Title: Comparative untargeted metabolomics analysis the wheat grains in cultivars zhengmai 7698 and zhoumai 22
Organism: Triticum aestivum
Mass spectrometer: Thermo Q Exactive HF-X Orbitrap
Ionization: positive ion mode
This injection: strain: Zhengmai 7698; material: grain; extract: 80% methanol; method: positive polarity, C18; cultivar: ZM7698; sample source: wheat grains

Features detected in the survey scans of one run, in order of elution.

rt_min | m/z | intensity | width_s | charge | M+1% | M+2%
10.71 | 149.1326 | 8.3e6 | 7 | - | - | -
10.71 | 702.6014 | 7.4e6 | 7 | 1 | 46 | -
10.71 | 221.6389 | 5.9e6 | 14 | - | - | -
10.71 | 331.9145 | 4.4e6 | 6 | - | - | -
10.71 | 508.4376 | 4.0e6 | 4 | - | - | -
10.72 | 353.7873 | 8.5e6 | 7 | 2 | 62 | -
10.72 | 744.6625 | 8.0e6 | 8 | 1 | 44 | -
10.72 | 292.2998 | 6.5e6 | 6 | - | - | -
10.72 | 121.1013 | 6.0e6 | 7 | - | - | -
10.72 | 409.1617 | 5.5e6 | 57 | - | - | -
10.72 | 838.8379 | 5.2e6 | 31 | - | - | -
10.72 | 391.3184 | 5.1e6 | 9 | - | - | -
10.72 | 556.5299 | 5.0e6 | 11 | - | - | -
10.72 | 219.2110 | 4.4e6 | 8 | - | - | -
10.72 | 468.2674 | 4.1e6 | 7 | - | - | -
10.72 | 380.2838 | 4.1e6 | 5 | - | - | -
10.72 | 251.2369 | 3.9e6 | 7 | - | - | -
10.72 | 300.9629 | 3.8e6 | 9 | - | - | -
10.73 | 381.3199 | 2.5e7 | 3 | - | - | -
10.73 | 685.4642 | 1.0e7 | 7 | 1 | 50 | -
10.73 | 310.4057 | 5.7e6 | 7 | - | - | -
10.73 | 191.1797 | 5.1e6 | 7 | - | - | -
10.73 | 177.0548 | 4.3e6 | 17 | - | - | -
10.73 | 372.3187 | 4.0e6 | 5 | - | - | -
10.73 | 906.8248 | 3.8e6 | 7 | - | - | -
10.73 | 332.6049 | 3.8e6 | 4 | - | - | -
10.73 | 649.4793 | 3.6e6 | 4 | - | - | -
10.74 | 310.3270 | 2.5e7 | 5 | - | - | -
10.74 | 535.3960 | 6.6e6 | 8 | - | - | -
10.74 | 356.9095 | 5.4e6 | 35 | - | - | -
10.75 | 550.3870 | 1.9e7 | 7 | 1 | 45 | -
10.75 | 347.2915 | 1.8e7 | 6 | 1 | 22 | -
10.75 | 395.2654 | 8.2e6 | 8 | - | - | -
10.75 | 332.3560 | 5.8e6 | 4 | - | - | -
10.75 | 938.5103 | 3.8e6 | 12 | - | - | -
10.75 | 139.1118 | 3.8e6 | 4 | - | - | -
10.75 | 828.4732 | 3.7e6 | 10 | - | - | -
10.76 | 332.3291 | 1.3e7 | 4 | - | - | -
10.76 | 572.3691 | 1.0e7 | 8 | - | - | -
10.76 | 674.2894 | 9.4e6 | 8 | 1 | 30 | -
